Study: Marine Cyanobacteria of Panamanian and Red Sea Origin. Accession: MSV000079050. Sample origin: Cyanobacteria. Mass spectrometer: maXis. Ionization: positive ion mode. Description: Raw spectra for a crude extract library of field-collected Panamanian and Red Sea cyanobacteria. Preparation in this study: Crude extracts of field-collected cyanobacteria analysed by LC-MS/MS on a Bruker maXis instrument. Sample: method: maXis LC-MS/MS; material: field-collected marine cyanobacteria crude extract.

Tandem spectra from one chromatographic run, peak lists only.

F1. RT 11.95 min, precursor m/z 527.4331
mz:
527.4282; 431.3369; 525.2892; 429.3154; 480.4373; 525.3543; 525.4048; 123.1004; 523.8912; 231.1207; 508.4340; 524.3422; 382.2977; 507.2434; 484.3462
RA:
100; 11; 7; 6; 6; 6; 5; 5; 4; 4; 3; 3; 3; 3; 3

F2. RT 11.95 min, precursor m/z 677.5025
mz:
607.2893; 649.3038; 465.2271; 503.2426; 563.2993; 608.2883; 674.4603; 480.2509; 565.2451; 521.2574; 675.4667; 650.2994; 621.3046; 547.2321; 504.2456; 622.3130; 589.2872; 566.2491
RA:
100; 55; 51; 51; 41; 34; 34; 30; 28; 28; 21; 20; 18; 15; 13; 12; 11; 10

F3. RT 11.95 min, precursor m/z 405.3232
mz:
405.3186; 403.3038; 95.0888; 149.1325; 385.3442; 402.3828; 123.1156; 361.3114; 213.1702; 277.2918; 191.1862; 149.0410; 233.2268; 395.4745; 107.0896; 275.2918; 109.1017; 205.1966
RA:
100; 43; 20; 17; 17; 15; 14; 14; 13; 13; 13; 12; 12; 12; 11; 11; 11; 10

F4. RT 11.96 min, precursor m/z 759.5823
mz:
759.5752; 647.4478; 648.4538; 757.5662; 251.0986; 707.6707; 755.5156; 535.3162; 649.4504; 756.4899; 683.3459; 757.5065; 341.1569; 597.3044; 217.1084; 531.2433; 443.2861; 536.3292
RA:
100; 15; 13; 12; 8; 8; 8; 7; 7; 7; 7; 6; 6; 6; 6; 6; 6; 6

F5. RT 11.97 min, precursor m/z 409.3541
mz:
409.3491; 407.3357; 95.0839; 407.1542; 357.3504; 137.1330; 109.1034; 111.1154; 107.0856; 149.1346; 406.3315; 177.1723; 225.0787; 179.1731; 123.1183; 189.1593; 337.2681; 375.9335
RA:
100; 81; 17; 13; 11; 10; 10; 9; 8; 8; 7; 7; 7; 6; 6; 6; 5; 5

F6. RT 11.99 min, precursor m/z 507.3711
mz:
507.3660; 505.3505; 505.4211; 409.3418; 467.3321; 504.8158; 488.3828; 281.0940; 407.3335; 466.3170; 253.0966; 394.1870; 465.3115; 469.3535; 489.3678; 187.0595; 294.2689; 487.4216
RA:
100; 40; 34; 16; 11; 10; 9; 8; 8; 8; 8; 7; 7; 6; 6; 6; 6; 6

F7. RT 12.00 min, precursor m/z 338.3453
mz:
338.3433; 111.0862; 84.9804; 256.2674; 303.3022; 336.2581; 237.2416
RA:
100; 8; 8; 7; 6; 6; 5

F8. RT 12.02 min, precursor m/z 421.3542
mz:
421.3502; 419.3315; 149.0225; 109.1027; 419.3886; 419.2765; 275.1544; 137.1311; 127.1450; 123.1162; 405.4124; 149.1285; 293.1746; 135.1173; 419.1428; 150.0249; 181.0483; 95.0849
RA:
100; 59; 57; 13; 11; 9; 8; 7; 7; 7; 7; 7; 6; 6; 6; 6; 6; 6

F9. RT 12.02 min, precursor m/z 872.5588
mz:
872.5513; 813.5523; 326.1746; 390.1923; 453.3168; 372.1799; 812.5284; 391.1990; 344.1848; 308.1690; 408.2028; 139.0744; 287.1266; 507.2990; 337.1574; 455.3201; 580.3611; 605.4056
RA:
100; 24; 15; 14; 12; 12; 11; 9; 9; 7; 6; 5; 5; 5; 5; 5; 5; 5

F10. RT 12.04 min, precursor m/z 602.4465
mz:
225.0761; 207.0656; 433.2563; 602.4394; 545.3797; 161.0600; 179.0707; 493.2764; 189.0545; 299.1487; 411.2739; 226.0789; 600.4243; 133.0652; 546.3827; 197.0799; 321.1327; 523.4010
RA:
100; 54; 42; 39; 34; 28; 28; 19; 17; 16; 15; 13; 12; 12; 10; 9; 9; 7

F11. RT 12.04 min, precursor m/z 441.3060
mz:
441.3012; 439.3004; 438.3112; 195.0693; 105.0708; 243.1339; 243.1680; 189.0735; 403.3092; 421.2057; 136.1243; 121.1022; 439.3758; 438.3608; 173.1311; 209.0927; 423.3600
RA:
100; 10; 7; 7; 6; 6; 6; 5; 5; 5; 5; 5; 5; 4; 4; 4; 4

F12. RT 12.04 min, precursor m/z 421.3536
mz:
421.3482; 419.3317; 149.0232; 149.1317; 109.1020; 123.1166; 135.1164; 151.1429; 419.2813; 161.1287; 127.1478; 163.1454; 177.1665; 369.3451; 235.2478; 150.0284; 147.1163; 189.1648
RA:
100; 93; 36; 11; 10; 9; 8; 8; 8; 8; 7; 7; 7; 7; 6; 6; 6; 6

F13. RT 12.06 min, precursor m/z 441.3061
mz:
441.3016; 439.2982; 397.3477; 105.0720; 147.1178; 189.0692; 427.3339; 439.3447; 121.1016; 213.0716; 315.2246; 149.1260; 403.2964; 423.3182; 159.1229; 257.1349; 438.2481; 133.1007
RA:
100; 16; 8; 8; 7; 7; 7; 7; 6; 6; 5; 5; 5; 5; 4; 4; 4; 4

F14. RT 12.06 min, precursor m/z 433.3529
mz:
433.3498; 431.3344; 149.0239; 123.1151; 163.1448; 149.0507; 109.1015; 430.3202; 217.1941; 149.1299; 430.3787; 107.0848; 295.2039; 275.1696; 383.3680; 177.1653; 415.3792; 135.1218
RA:
100; 55; 13; 13; 11; 9; 9; 8; 8; 7; 7; 7; 7; 7; 7; 7; 6; 6

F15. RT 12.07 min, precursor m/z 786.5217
mz:
786.5106; 346.1672; 727.5178; 726.4931; 300.1623; 318.1716; 347.1667; 666.4646; 364.1751; 614.3678; 254.1528; 420.2384; 674.3891; 305.1470; 616.3843; 705.5476; 328.1567; 531.2827
RA:
100; 13; 11; 9; 8; 8; 8; 8; 7; 6; 5; 5; 5; 5; 5; 5; 4; 4

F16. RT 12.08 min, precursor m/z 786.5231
mz:
786.5141; 346.1659; 726.4916; 300.1609; 318.1713; 614.3688; 727.5061; 364.1761; 328.1568; 282.1507; 347.1680; 728.5129; 615.3713; 301.1640; 666.4685; 554.3494; 272.1655; 667.4714
RA:
100; 49; 28; 21; 18; 14; 14; 13; 10; 10; 10; 7; 7; 7; 7; 6; 6; 6

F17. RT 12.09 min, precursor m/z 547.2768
mz:
547.2731; 502.2379; 545.4077; 503.2404; 501.2331; 474.2372; 544.4789; 475.2446; 473.1946; 533.4423; 544.8611; 433.3392; 446.2641; 530.4530; 545.1981; 544.4056; 203.1796; 487.2092
RA:
100; 89; 32; 26; 26; 16; 14; 12; 10; 9; 9; 9; 9; 9; 9; 8; 8; 8

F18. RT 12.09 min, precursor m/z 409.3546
mz:
409.3492; 407.3354; 179.1824; 407.3942; 247.2385; 241.2555; 407.1900; 149.1320; 123.1167; 194.1096; 93.0735; 177.1701; 161.0645; 61.0753; 124.9687; 317.2867; 137.1313; 151.1470
RA:
100; 56; 11; 11; 11; 10; 10; 10; 9; 9; 8; 8; 7; 7; 7; 6; 6; 6

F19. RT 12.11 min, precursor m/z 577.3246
mz:
577.3177; 535.2709; 536.2747; 507.2750; 508.2794; 537.2782; 435.2534; 461.2357; 146.1189; 447.2176; 534.2624; 264.1226; 506.2276; 549.3198; 190.1251
RA:
100; 83; 37; 16; 8; 7; 6; 5; 5; 5; 4; 4; 3; 3; 3

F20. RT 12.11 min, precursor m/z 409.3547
mz:
409.3491; 407.3337; 107.0835; 125.1321; 407.1869; 137.1333; 407.2330; 133.0982; 135.1107; 393.4103; 305.3146; 192.1858; 333.1704; 123.1181; 238.1547; 389.3438; 111.1219; 109.0995
RA:
100; 90; 19; 13; 11; 10; 10; 10; 9; 9; 9; 8; 8; 7; 7; 7; 6; 6

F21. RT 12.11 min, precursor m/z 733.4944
mz:
733.4857; 561.3394; 731.5226; 730.5223; 673.4603; 621.3569; 674.4681; 562.3376; 622.3660; 261.0655; 279.0862; 297.0920; 383.2035; 207.0986; 675.4781; 569.3318; 603.3315; 449.2149
RA:
100; 19; 19; 15; 11; 10; 10; 9; 8; 7; 7; 7; 6; 6; 6; 6; 6; 5

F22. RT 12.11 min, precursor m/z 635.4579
mz:
635.4490; 633.4363; 632.4409; 521.3043; 219.1728; 409.1794; 616.5980; 616.5273; 358.2598; 384.3222; 210.1525; 226.1739; 524.3273; 617.5983; 256.2311; 284.1393; 287.1611; 146.1241
RA:
100; 45; 18; 16; 13; 11; 8; 7; 6; 6; 6; 6; 6; 6; 5; 5; 5; 5

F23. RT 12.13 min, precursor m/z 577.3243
mz:
577.3184; 535.2714; 536.2737; 507.2766; 537.2789; 447.2205; 435.2570; 264.1248; 508.2787; 462.2386; 146.1187; 218.1196; 433.2040; 461.2364; 549.3237; 517.2570; 506.2300; 433.2443
RA:
100; 88; 36; 23; 11; 9; 9; 8; 7; 6; 5; 5; 5; 5; 4; 4; 4; 3

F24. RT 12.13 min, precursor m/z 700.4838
mz:
700.4766; 320.1506; 640.4529; 528.3312; 588.3503; 302.1397; 256.1338; 274.1455; 641.4648; 321.1544; 165.0548; 261.1099; 416.2031; 529.3367; 292.1546; 246.1503; 697.4244; 584.3914
RA:
100; 21; 18; 12; 10; 8; 8; 8; 5; 5; 5; 5; 4; 4; 4; 4; 3; 3

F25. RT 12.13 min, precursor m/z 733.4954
mz:
733.4856; 561.3391; 731.5236; 449.2160; 730.5280; 673.4723; 621.3604; 674.4743; 279.0871; 618.3902; 562.3392; 450.2144; 297.0953; 217.0815; 251.0909; 235.0964; 504.4094; 509.2249
RA:
100; 40; 18; 13; 11; 10; 10; 10; 9; 8; 8; 7; 6; 6; 6; 5; 5; 5

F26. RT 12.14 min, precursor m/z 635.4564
mz:
635.4503; 633.4349; 523.3194; 632.4556; 409.1802; 521.3046; 146.1145; 633.5943; 239.1722; 415.3194; 617.6025; 593.4359; 111.1198; 632.5717; 109.1038; 558.3468; 367.0432; 524.3359
RA:
100; 80; 23; 20; 16; 14; 12; 12; 10; 10; 10; 8; 8; 8; 8; 8; 8; 7

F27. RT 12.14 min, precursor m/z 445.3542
mz:
443.3327; 109.1018; 203.1802; 121.1029; 123.1141; 359.0326; 201.1705; 407.3291; 165.0697; 177.1656; 147.1156; 161.1379; 302.2545; 211.0621; 163.0573; 267.2219; 171.1212; 439.1471
RA:
100; 25; 19; 17; 16; 16; 16; 14; 14; 13; 13; 12; 12; 12; 12; 12; 11; 11

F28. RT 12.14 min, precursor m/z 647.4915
mz:
647.4866; 645.4854; 538.3915; 235.2057; 339.2741; 146.1189; 645.4532; 644.5973; 187.0759; 262.2489; 626.5391; 202.7691; 341.2582; 534.3658; 117.0717; 346.2696; 587.2797; 261.2284
RA:
100; 18; 9; 9; 9; 8; 7; 7; 6; 6; 6; 6; 6; 6; 6; 6; 6; 6

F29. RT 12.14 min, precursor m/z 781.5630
mz:
346.1658; 300.1609; 726.4937; 318.1678; 614.3670; 666.4715; 328.1538; 420.2411; 282.1486; 779.5698; 272.1629; 674.3825; 364.1735; 347.1628; 727.4896; 254.1546; 554.3491; 255.1353
RA:
100; 71; 70; 35; 26; 26; 23; 22; 21; 19; 19; 19; 19; 17; 16; 15; 14; 13

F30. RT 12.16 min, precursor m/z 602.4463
mz:
602.4392; 600.4246; 490.3138; 225.0740; 493.2747; 207.0649; 179.0710; 146.1177; 491.3133; 378.1884; 545.3757; 379.1933; 434.2591; 523.4092; 151.0750; 599.4380; 416.2444; 281.1321
RA:
100; 16; 11; 10; 7; 6; 5; 4; 4; 4; 4; 4; 4; 4; 4; 3; 3; 3

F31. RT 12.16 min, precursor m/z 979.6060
mz:
979.5953; 519.3632; 681.3811; 520.3633; 977.5917; 272.1532; 976.5613; 481.2755; 975.6516; 327.1648; 682.3986; 423.2573; 465.3190; 915.5936; 407.3429; 482.2750; 299.2211; 667.3714
RA:
100; 18; 14; 10; 8; 7; 7; 7; 6; 6; 6; 6; 6; 6; 6; 6; 6; 5

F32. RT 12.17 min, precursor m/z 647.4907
mz:
647.4849; 645.4336; 645.4872; 644.4941; 644.4397; 279.0927; 238.1103; 644.5585; 301.1866; 628.6147; 273.3192; 123.1214; 179.1691; 481.2732; 602.6565; 146.1187; 297.1016; 259.1213
RA:
100; 20; 20; 13; 13; 12; 10; 10; 9; 8; 7; 7; 7; 7; 7; 6; 6; 6

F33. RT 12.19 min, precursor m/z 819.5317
mz:
647.3733; 759.5030; 146.1186; 475.2238; 816.5573; 648.3835; 587.3542; 760.5002; 817.5542; 645.4291; 706.5063; 184.0743; 761.5135; 323.1187; 277.0990; 683.3915; 756.5522; 398.3468
RA:
100; 92; 80; 62; 61; 36; 36; 35; 33; 32; 32; 30; 29; 29; 26; 24; 24; 22

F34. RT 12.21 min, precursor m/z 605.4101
mz:
603.4589; 605.4076; 602.4345; 207.0641; 225.0797; 146.1169; 249.1879; 264.2697; 433.2593; 288.1129; 233.2243; 177.0946; 474.3322; 519.3639; 186.0883; 590.5908; 162.0658; 180.0623
RA:
100; 68; 29; 23; 17; 10; 10; 9; 9; 9; 8; 8; 8; 7; 7; 7; 7; 7

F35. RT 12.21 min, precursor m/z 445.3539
mz:
445.3508; 443.3353; 287.2763; 429.3801; 187.1456; 107.0829; 442.3178; 397.3825; 265.2489; 443.3906; 189.0712; 218.1885; 163.0598; 263.1251; 151.1502; 427.3888; 362.2411; 217.1938
RA:
100; 54; 8; 8; 7; 7; 7; 7; 6; 6; 6; 6; 6; 6; 5; 5; 5; 5

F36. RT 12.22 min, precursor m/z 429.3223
mz:
429.3185; 426.3691; 189.0743; 187.0569; 411.3703; 149.0428; 148.0330; 426.2924; 293.9689; 277.9221; 214.0748; 121.0625; 427.3860; 427.2967; 412.3598; 133.0950; 199.1501; 204.0959
RA:
100; 24; 23; 22; 21; 20; 15; 14; 14; 14; 13; 13; 13; 12; 12; 11; 11; 11

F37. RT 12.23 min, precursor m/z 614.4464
mz:
614.4388; 502.3134; 390.1895; 503.3191; 146.1169; 239.0578; 612.4274; 372.1793; 221.0798; 228.1436; 109.1031; 599.4248; 122.0966; 505.4370; 411.3607; 504.3174; 611.4677; 118.1259
RA:
100; 31; 20; 11; 10; 8; 8; 6; 6; 6; 5; 5; 5; 5; 5; 4; 4; 4

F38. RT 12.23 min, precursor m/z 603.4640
mz:
603.4589; 601.4434; 225.0730; 146.1186; 600.4257; 433.2621; 150.1310; 207.0630; 379.1838; 520.3540; 257.1364; 504.3466; 220.1138; 462.3810; 560.4194; 326.1254; 545.3726; 293.1588
RA:
100; 26; 14; 14; 13; 13; 12; 10; 10; 10; 8; 8; 7; 7; 6; 6; 6; 6

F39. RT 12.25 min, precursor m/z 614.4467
mz:
614.4395; 502.3137; 390.1873; 503.3195; 391.1924; 504.3206; 146.1158; 372.1774; 109.1015; 316.1174; 446.2484; 558.3713; 559.3721; 373.1757; 611.4500; 149.0558; 105.0691; 135.1147
RA:
100; 37; 12; 11; 4; 3; 2; 2; 2; 2; 2; 2; 1; 1; 1; 1; 1; 1

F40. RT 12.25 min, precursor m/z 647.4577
mz:
647.4495; 535.3226; 536.3290; 423.1969; 645.4825; 311.0738; 517.3156; 537.3231; 645.4633; 644.4898; 644.4339; 425.1996; 131.0823; 424.2024; 559.3845; 627.4420; 644.2855; 643.4360
RA:
100; 10; 6; 4; 4; 3; 2; 2; 2; 2; 2; 1; 1; 1; 1; 1; 1; 1

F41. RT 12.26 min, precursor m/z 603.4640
mz:
603.4598; 146.1184; 601.4720; 601.4288; 600.4244; 588.5712; 545.3782; 337.1717; 566.8647; 491.3133; 276.2661; 326.1173; 242.0993; 601.3166; 202.0867; 597.7396; 191.1450; 437.3432
RA:
100; 27; 20; 20; 15; 11; 10; 10; 10; 9; 9; 9; 9; 8; 8; 8; 8; 8

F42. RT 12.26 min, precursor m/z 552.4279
mz:
552.4227; 550.6297; 549.4391; 146.1181; 455.3184; 550.4346; 453.2906; 549.3124; 550.4531; 533.4467; 464.3760; 549.4884; 522.8057; 176.1669; 272.1085; 249.8030; 272.0807; 122.0931
RA:
100; 30; 18; 12; 11; 10; 10; 8; 8; 7; 7; 7; 7; 7; 7; 6; 6; 6

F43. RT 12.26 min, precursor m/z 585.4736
mz:
585.4673; 583.3790; 146.1191; 329.2033; 583.2858; 161.1062; 569.4435; 582.4404; 582.4873; 583.4276; 583.5444; 582.3710; 217.1551; 105.0699; 179.0731; 299.1499; 470.2521; 214.0742
RA:
100; 20; 16; 13; 10; 10; 9; 8; 8; 8; 8; 7; 7; 7; 7; 7; 6; 6

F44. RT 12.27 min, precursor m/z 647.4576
mz:
647.4510; 535.3259; 536.3278; 423.2000; 517.3151; 424.2034; 405.1906; 518.3157; 537.3322; 311.0757; 146.1186; 293.0657; 123.1193; 165.0863; 644.4482; 645.5922; 262.2545; 425.2096
RA:
100; 25; 11; 10; 4; 4; 4; 3; 3; 3; 2; 2; 2; 2; 2; 2; 1; 1

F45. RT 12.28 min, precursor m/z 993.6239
mz:
993.6118; 681.3868; 682.3898; 481.2820; 735.4299; 535.3243; 201.1121; 991.5867; 537.3271; 989.6409; 989.7291; 988.0066; 536.3274; 665.5076; 991.8737; 582.3017; 971.6527; 398.7806
RA:
100; 8; 7; 7; 6; 6; 5; 4; 4; 4; 4; 4; 4; 4; 4; 3; 3; 3

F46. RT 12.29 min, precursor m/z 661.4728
mz:
661.4673; 381.1313; 349.1989; 659.4366; 335.0884; 658.4703; 382.1284; 405.2305; 282.2154; 492.3198; 165.0245; 644.5961; 441.2916; 658.5742; 294.1665; 345.2063; 141.0894; 264.2645
RA:
100; 19; 19; 16; 15; 8; 7; 6; 5; 5; 4; 4; 4; 4; 4; 4; 4; 4

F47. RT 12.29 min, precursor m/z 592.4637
mz:
276.1234; 294.1363; 204.1384; 146.1189; 202.1229; 350.1976; 177.1276; 589.4336; 590.4535; 221.0768; 121.0651; 174.1291; 295.1287; 205.1417; 589.3665; 203.1267; 220.1329; 122.0972
RA:
100; 56; 31; 27; 26; 26; 19; 15; 14; 14; 13; 13; 13; 13; 13; 12; 12; 12

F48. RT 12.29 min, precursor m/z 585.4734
mz:
585.4690; 583.4519; 329.2119; 582.4365; 146.1164; 567.4710; 583.3640; 583.2224; 543.3743; 341.1500; 253.2003; 148.1249; 174.1103; 583.3188; 150.1342; 582.5714; 136.1117; 569.4095
RA:
100; 17; 11; 10; 9; 8; 6; 6; 6; 5; 5; 5; 5; 5; 5; 5; 4; 4

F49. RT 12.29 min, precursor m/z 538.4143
mz:
538.4076; 536.4607; 535.5031; 105.0702; 536.5248; 443.3305; 481.2685; 495.3606; 523.3798; 264.2747; 338.2505; 517.4553; 260.2039; 535.3224; 529.4120; 453.7841; 536.3320; 122.0936
RA:
100; 21; 13; 11; 10; 8; 8; 7; 7; 7; 7; 7; 6; 6; 6; 6; 5; 5

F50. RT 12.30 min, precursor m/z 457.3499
mz:
457.3462; 455.3280; 120.9653; 233.0957; 345.2142; 161.1340; 454.3180; 121.0997; 151.0585; 137.1344; 201.1299; 151.1457; 95.0871; 417.3105; 203.1834; 229.0940; 455.4264; 107.0875
RA:
100; 31; 20; 10; 9; 8; 6; 6; 6; 6; 6; 6; 6; 6; 5; 5; 5; 5

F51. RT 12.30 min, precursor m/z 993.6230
mz:
993.6135; 535.3253; 681.3903; 991.6138; 481.2791; 735.4259; 736.4396; 146.1185; 568.4821; 682.3901; 559.3881; 536.3308; 990.5458; 184.1092; 198.0897; 819.4422; 197.1419; 989.6382
RA:
100; 7; 6; 5; 4; 3; 3; 3; 3; 3; 2; 2; 2; 2; 2; 2; 2; 2

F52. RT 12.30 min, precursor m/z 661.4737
mz:
661.4680; 349.2020; 381.1277; 335.0888; 658.4901; 405.2263; 350.2050; 381.2243; 658.4446; 659.4240; 659.4717; 233.1244; 278.1327; 658.6064; 552.3600; 396.2398; 383.1334; 146.1147
RA:
100; 25; 13; 8; 8; 7; 7; 7; 7; 7; 6; 6; 6; 6; 6; 6; 5; 5

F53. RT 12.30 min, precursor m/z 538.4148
mz:
538.4073; 536.5139; 536.3824; 122.0978; 535.4984; 536.4401; 535.4155; 263.2477; 520.4042; 441.2935; 536.3010; 495.3521; 535.0098; 171.0874; 521.5209; 108.0811; 149.1293; 264.2668
RA:
100; 16; 16; 12; 10; 9; 8; 8; 8; 7; 7; 6; 5; 5; 5; 5; 5; 5

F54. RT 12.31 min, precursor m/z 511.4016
mz:
511.3972; 509.3627; 469.3431; 509.2522; 508.4817; 472.3746; 508.3803; 468.3380; 411.3602; 508.4326; 509.4250; 305.2249; 473.3377; 489.3725; 412.3660; 471.3723; 212.1557; 470.3476
RA:
100; 41; 40; 25; 16; 12; 12; 10; 9; 9; 8; 7; 7; 7; 6; 6; 6; 6

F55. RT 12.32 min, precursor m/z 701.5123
mz:
701.5060; 459.3183; 589.3817; 488.3000; 320.1478; 274.1425; 460.3149; 302.1371; 431.2545; 640.4534; 256.1331; 588.3421; 393.1331; 699.4881; 590.3843; 698.5176; 487.3183; 321.1583
RA:
100; 31; 19; 15; 14; 13; 12; 11; 10; 9; 9; 8; 7; 7; 7; 7; 6; 6

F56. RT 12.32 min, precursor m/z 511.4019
mz:
511.3984; 509.3652; 469.3451; 468.3389; 508.3893; 509.2624; 230.0810; 411.3768; 467.3312; 149.1334; 189.1624; 435.2127; 470.3553; 412.3712; 471.3654; 472.3639; 508.4852; 508.3512
RA:
100; 23; 17; 11; 10; 10; 9; 9; 8; 8; 7; 7; 7; 6; 6; 6; 6; 5

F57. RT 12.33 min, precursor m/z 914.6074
mz:
914.5964; 579.2569; 580.2636; 640.2854; 607.2542; 639.2775; 552.2679; 854.5750; 566.2493; 742.4518; 503.2411; 885.5589; 606.2420; 682.4279; 565.2456; 855.5754; 372.1916; 911.6283
RA:
100; 30; 16; 16; 16; 16; 15; 15; 14; 13; 12; 12; 11; 11; 11; 10; 10; 10

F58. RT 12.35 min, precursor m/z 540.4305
mz:
540.4248; 538.4152; 122.0954; 537.4200; 443.3366; 169.1236; 439.2945; 537.5175; 445.3467; 538.2515; 105.0695; 175.0577; 425.3346; 118.1231; 442.3280; 521.4468; 522.3086; 481.3668
RA:
100; 4; 4; 3; 3; 2; 2; 2; 2; 2; 2; 2; 2; 2; 2; 2; 2; 2

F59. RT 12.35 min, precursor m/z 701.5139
mz:
701.5104; 590.3781; 459.3124; 320.1479; 589.3749; 459.3442; 146.1193; 302.1402; 274.1479; 184.1197; 416.2080; 215.1015; 698.4317; 172.1841; 201.0958; 309.2193; 321.1679; 431.2802
RA:
100; 16; 15; 15; 13; 12; 10; 10; 10; 9; 8; 7; 7; 7; 6; 6; 6; 6

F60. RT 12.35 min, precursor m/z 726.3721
mz:
605.2770; 545.2563; 606.2785; 573.2505; 546.2564; 607.2853; 574.2522; 459.2287; 519.3643; 279.0877; 513.2216; 722.5065; 724.7599; 547.2576; 575.2578; 185.1358; 724.3874; 517.2517
RA:
100; 65; 52; 27; 24; 13; 10; 8; 7; 6; 6; 6; 5; 5; 5; 5; 5; 5

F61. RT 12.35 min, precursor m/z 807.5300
mz:
807.5256; 805.5066; 374.1636; 311.1096; 745.4799; 748.5063; 247.0973; 294.0984; 690.4075; 689.4204; 351.1114; 635.3785; 217.0826; 315.0943; 361.2355; 287.0919; 312.1218; 330.1790
RA:
100; 69; 17; 15; 14; 12; 12; 11; 11; 11; 10; 10; 9; 9; 9; 9; 9; 8

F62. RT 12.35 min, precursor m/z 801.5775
mz:
801.5665; 799.5416; 146.1169; 799.5920; 323.1089; 745.4876; 173.0758; 219.0998; 799.6971; 689.4286; 265.1131; 305.0977; 417.2692; 465.3232; 193.1024; 176.1472; 797.5007; 690.4713
RA:
100; 29; 22; 19; 12; 12; 12; 11; 11; 10; 9; 9; 9; 9; 8; 8; 8; 8

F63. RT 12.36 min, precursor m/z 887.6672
mz:
887.6572; 885.5855; 337.1227; 776.5464; 421.2544; 479.3225; 433.3442; 831.5999; 262.9357; 440.1390; 477.3192; 361.1002; 357.0753; 437.3687; 600.4712; 885.7375; 775.5295; 443.3466
RA:
100; 13; 9; 9; 9; 9; 8; 8; 8; 8; 8; 7; 7; 7; 7; 7; 6; 6

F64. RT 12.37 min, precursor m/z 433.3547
mz:
433.3509; 431.3338; 123.1166; 383.3641; 137.1305; 109.0990; 177.1656; 135.1138; 261.2576; 149.1347; 149.0262; 231.2061; 381.3505; 163.1458; 229.1635; 251.0849; 344.2616; 415.2591
RA:
100; 32; 13; 12; 12; 10; 8; 7; 7; 7; 7; 6; 6; 6; 6; 6; 5; 5

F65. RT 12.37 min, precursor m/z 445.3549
mz:
445.3502; 443.3325; 189.0730; 123.1166; 149.0258; 395.3722; 289.1817; 177.1641; 189.1590; 175.1511; 161.1321; 167.0339; 442.1544; 215.1822; 233.2262; 135.1113; 442.3134; 231.2206
RA:
100; 55; 10; 9; 8; 8; 8; 8; 8; 8; 7; 7; 6; 6; 6; 6; 6; 5

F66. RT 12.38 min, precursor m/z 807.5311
mz:
807.5234; 805.5057; 311.1125; 146.1215; 309.0993; 392.1708; 747.4988; 635.3740; 310.1040; 247.0966; 229.0873; 804.5994; 219.1015; 281.1044; 291.0919; 283.1268; 313.1177; 745.4980
RA:
100; 37; 21; 19; 17; 17; 14; 12; 11; 10; 10; 10; 9; 9; 9; 9; 9; 9

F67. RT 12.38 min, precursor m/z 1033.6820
mz:
1033.6757; 998.7073; 685.4770; 997.6875; 1031.6405; 999.7063; 1031.7635; 721.4438; 1030.7040; 591.4326; 1000.7067; 1012.6211; 587.4298; 533.3774; 790.4808; 686.4688; 829.5794; 723.4369
RA:
100; 23; 18; 16; 15; 13; 12; 9; 8; 7; 7; 7; 7; 7; 7; 7; 6; 6

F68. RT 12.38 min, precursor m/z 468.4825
mz:
468.4758; 465.3220; 466.2379; 143.0329; 240.2348; 109.1010; 466.4535; 466.3289; 145.1046; 466.1685; 423.3543; 203.0822; 228.0809; 237.1683; 175.0592; 431.3318; 429.3228; 136.1260
RA:
100; 27; 22; 22; 17; 17; 16; 15; 15; 15; 14; 13; 13; 12; 12; 12; 12; 11

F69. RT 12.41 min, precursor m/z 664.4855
mz:
664.4789; 440.2232; 278.1376; 661.4754; 662.4657; 380.2076; 552.3568; 661.4066; 441.2345; 661.6295; 234.1490; 260.1296; 185.1275; 146.1227; 336.2216; 398.2169; 384.1584; 662.5371
RA:
100; 26; 22; 22; 21; 19; 18; 17; 16; 14; 13; 13; 13; 12; 12; 11; 11; 11

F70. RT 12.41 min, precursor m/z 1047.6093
mz:
1047.5947; 1026.6136; 433.2535; 730.4310; 731.4506; 277.2180; 1044.7455; 519.3556; 515.3929; 1043.7300; 355.1722; 1015.1635; 347.1188; 426.6829; 729.4495; 512.2161; 717.3919; 1043.6243
RA:
100; 2; 2; 2; 2; 2; 2; 2; 2; 2; 1; 1; 1; 1; 1; 1; 1; 1

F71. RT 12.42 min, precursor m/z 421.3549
mz:
419.3465; 153.0551; 149.1323; 111.0433; 109.0981; 177.1602; 154.0606; 137.1316; 91.0580; 418.3975; 164.1540; 172.1259; 77.8941; 95.0906; 121.1011; 220.2307; 163.1438; 198.1565
RA:
100; 95; 15; 14; 14; 13; 12; 11; 9; 9; 9; 9; 9; 9; 9; 9; 8; 8

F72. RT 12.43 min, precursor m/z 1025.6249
mz:
1025.6125; 187.1112; 433.2564; 729.4323; 730.4376; 269.1873; 415.2440; 731.4363; 434.2555; 270.1963; 1023.5936; 423.2549; 1022.6260; 199.1115; 188.1185; 269.2250; 711.4487; 1022.4709
RA:
100; 55; 41; 36; 27; 26; 17; 16; 13; 10; 10; 10; 9; 9; 8; 8; 7; 7

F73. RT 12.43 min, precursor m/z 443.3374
mz:
443.3319; 441.3163; 203.1835; 164.0610; 149.1319; 163.1464; 123.1154; 273.2587; 159.1156; 243.2169; 163.0576; 245.2216; 271.2340; 215.1778; 416.2172; 440.4416; 245.1873; 175.1396
RA:
100; 25; 13; 12; 12; 12; 12; 11; 10; 10; 10; 10; 10; 9; 9; 9; 8; 8

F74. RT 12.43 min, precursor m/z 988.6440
mz:
988.6293; 928.6084; 986.6164; 432.1974; 404.2047; 984.6501; 986.5330; 375.1427; 393.1532; 544.2695; 929.6019; 869.5829; 986.8059; 434.2087; 519.2902; 307.0848; 618.3860; 386.1937
RA:
100; 27; 21; 13; 12; 11; 10; 10; 9; 8; 8; 8; 7; 7; 7; 7; 7; 7
